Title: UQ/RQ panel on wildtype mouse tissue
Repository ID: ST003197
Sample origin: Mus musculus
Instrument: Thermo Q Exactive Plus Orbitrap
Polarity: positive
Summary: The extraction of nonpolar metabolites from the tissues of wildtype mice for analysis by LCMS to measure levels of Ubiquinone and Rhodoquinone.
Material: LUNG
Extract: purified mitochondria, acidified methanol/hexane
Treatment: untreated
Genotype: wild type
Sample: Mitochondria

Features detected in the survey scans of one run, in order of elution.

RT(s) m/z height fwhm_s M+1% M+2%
255 730.405 4.3e4 6 - -
255 617.473 4.2e4 14 - -
255 705.495 3.9e4 4 - -
255 912.712 3.6e4 8 - -
255 790.591 3.2e4 5 - -
255 703.556 3.1e4 5 - -
255 768.627 2.8e4 7 - -
255 818.449 2.7e4 6 - -
255 881.296 2.5e4 10 - -
255 946.718 2.5e4 11 - -
255 879.611 2.3e4 9 - -
255 828.621 2.2e4 12 - -
255 910.169 2.1e4 7 - -
255 951.660 1.8e4 5 - -
256 625.393 4.9e4 14 - -
256 868.678 4.6e4 14 - -
256 610.499 4.6e4 13 41 -
256 701.399 3.9e4 10 - -
256 879.284 3.2e4 11 58 -
256 808.607 2.9e4 5 - -
256 837.611 2.7e4 5 - -
256 861.497 2.3e4 18 - -
256 967.573 2.1e4 3 - -
256 643.373 2.1e4 13 - -
256 992.727 1.8e4 6 - -
256 880.637 5.2e4 11 - -
256 774.435 4.0e4 20 - -
256 867.673 3.9e4 7 - -
256 829.613 3.5e4 10 - -
256 729.555 3.4e4 15 - -
256 738.622 3.3e4 6 - -
256 852.122 3.3e4 10 148 -
256 770.598 3.1e4 7 - -
256 792.555 3.0e4 4 - -
256 744.456 2.9e4 5 - -
256 604.971 2.3e4 12 - -
256 991.687 2.1e4 6 - -
256 957.733 1.9e4 3 - -
256 878.671 1.8e4 6 - -
256 739.613 1.7e4 5 - -
257 749.416 5.1e4 2 - -
257 824.654 4.8e4 7 - -
257 715.558 3.3e4 6 - -
257 803.594 2.6e4 7 - -
257 798.641 2.4e4 9 - -
257 795.086 1.9e4 12 - -
257 903.655 1.9e4 8 - -
257 824.111 1.5e4 7 - -
258 645.518 4.6e4 12 - -
258 909.683 4.4e4 7 - -
258 640.559 4.4e4 10 - -
258 631.483 3.9e4 4 - -
258 770.613 3.7e4 7 - -
258 926.693 3.6e4 5 - -
258 721.569 3.2e4 4 - -
258 789.627 2.6e4 6 - -
258 929.691 2.3e4 7 - -
258 888.646 2.2e4 12 - -
258 862.636 2.2e4 7 - -
258 637.357 2.1e4 4 - -
258 621.526 1.6e4 2 - -
258 694.593 5.8e4 6 - -
258 624.543 4.3e4 6 - -
258 717.561 3.9e4 14 - -
258 935.620 3.8e4 6 - -
258 714.563 3.2e4 6 - -
258 696.587 3.1e4 4 - -
258 867.688 3.0e4 6 - -
258 856.681 2.3e4 5 - -
258 605.399 2.1e4 14 - -
258 923.611 1.6e4 3 - -
259 601.473 5.9e4 5 - -
259 643.524 5.7e4 16 - -
259 643.415 5.3e4 4 - -
259 753.492 4.9e4 4 - -
259 843.632 3.2e4 4 - -
259 680.583 3.1e4 4 - -
259 859.645 3.0e4 4 - -
259 939.705 2.9e4 4 - -
259 980.735 2.5e4 5 - -
259 695.580 2.4e4 9 - -
259 678.576 2.3e4 3 - -
259 811.654 2.1e4 5 - -
259 952.701 2.1e4 10 76 -
259 906.683 1.9e4 5 - -
259 889.669 1.8e4 7 - -
259 676.557 1.8e4 4 - -
259 947.701 1.4e4 3 - -
259 663.999 1.4e4 12 - -
259 663.013 4.0e4 11 - -
259 630.496 3.9e4 4 - -
259 622.549 3.8e4 3 - -
259 820.611 3.3e4 10 - -
259 883.682 3.1e4 9 - -
259 938.708 3.0e4 9 - -
259 908.698 2.9e4 7 - -
259 846.636 2.9e4 17 - -
259 874.643 2.7e4 6 - -
259 660.531 2.5e4 4 - -
259 845.633 2.4e4 15 - -
259 754.625 2.3e4 7 - -
259 902.666 2.2e4 7 - -
259 984.743 2.2e4 10 - -
259 669.528 2.2e4 8 - -
259 622.419 2.1e4 4 - -
259 856.530 2.0e4 2 - -
259 855.682 1.8e4 4 - -
259 797.530 1.7e4 4 - -
260 779.094 5.2e4 7 - -
260 704.515 5.0e4 6 - -
260 670.527 4.2e4 7 - -
260 756.615 4.0e4 9 - -
260 860.668 2.7e4 4 - -
260 873.640 2.6e4 9 - -
260 801.608 2.6e4 2 - -
260 857.676 2.6e4 6 - -
260 936.729 2.5e4 4 - -
260 632.636 2.3e4 4 - -
260 854.693 2.2e4 4 - -
260 915.695 2.2e4 7 - -
260 930.687 2.1e4 9 - -
260 637.550 2.1e4 2 - -
260 918.682 2.0e4 5 - -
260 722.034 1.8e4 6 - -
260 959.711 1.7e4 9 - -
260 989.704 1.7e4 12 - -
260 890.650 1.6e4 12 - -
260 664.998 1.5e4 6 - -
260 785.079 1.4e4 5 - -
261 650.549 5.2e4 5 - -
261 972.746 3.9e4 4 - -
261 669.420 3.8e4 16 - -
261 719.431 3.7e4 3 - -
261 642.214 3.6e4 2 - -
261 940.742 3.1e4 7 - -
261 941.729 2.4e4 11 - -
261 751.062 2.1e4 16 63 -
261 898.725 2.0e4 6 - -
261 876.644 1.9e4 7 - -
261 974.727 1.8e4 11 87 -
261 721.056 5.7e4 10 - -
261 611.350 5.1e4 9 - -
261 714.457 5.1e4 5 - -
261 723.487 3.7e4 7 - -
261 829.613 3.5e4 4 - -
261 887.681 3.1e4 5 - -
261 817.600 2.9e4 7 - -
261 737.475 2.8e4 7 - -
261 731.420 2.7e4 12 - -
261 846.625 2.7e4 9 74 -
261 943.698 2.3e4 12 - -
261 612.362 2.2e4 4 - -
261 810.551 2.1e4 4 - -
261 626.388 2.0e4 3 - -
261 992.748 1.9e4 9 - -
261 739.496 1.8e4 5 - -
261 953.725 1.8e4 7 - -
261 780.081 1.6e4 7 - -
261 809.103 1.4e4 6 - -
262 613.613 5.5e4 19 - -
262 896.722 5.4e4 9 - -
262 607.386 4.9e4 4 - -
262 761.562 4.2e4 5 - -
262 796.536 4.0e4 10 - -
262 866.686 3.0e4 9 - -
262 827.637 2.8e4 6 - -
262 930.701 2.4e4 6 - -
262 899.717 2.2e4 4 - -
262 933.689 2.2e4 7 - -
262 811.556 2.0e4 9 - -
262 607.479 1.9e4 4 - -
262 877.622 1.9e4 8 - -
262 988.696 1.6e4 7 - -
262 966.737 1.6e4 4 - -
262 957.712 1.6e4 3 - -
262 981.724 1.5e4 4 - -
263 655.494 5.5e4 7 - -
263 733.540 4.7e4 5 - -
263 774.585 4.4e4 7 - -
263 852.690 4.3e4 4 - -
263 675.517 3.5e4 5 - -
263 902.684 3.4e4 7 78 -
263 917.708 3.3e4 5 - -
263 632.641 3.1e4 2 - -
263 618.490 3.1e4 8 - -
263 892.679 3.1e4 2 - -
263 664.563 2.7e4 4 - -
263 736.519 2.6e4 3 - -
263 708.601 2.5e4 3 - -
263 905.641 2.5e4 4 - -
263 971.755 2.4e4 7 - -
263 901.665 2.2e4 10 - -
263 623.552 2.1e4 10 - -
263 612.169 1.7e4 2 - -
263 733.422 3.4e4 2 - -
263 653.572 2.8e4 4 - -
263 905.658 2.6e4 9 - -
263 891.685 1.9e4 6 - -
264 738.648 4.0e4 6 - -
264 610.529 2.7e4 4 - -
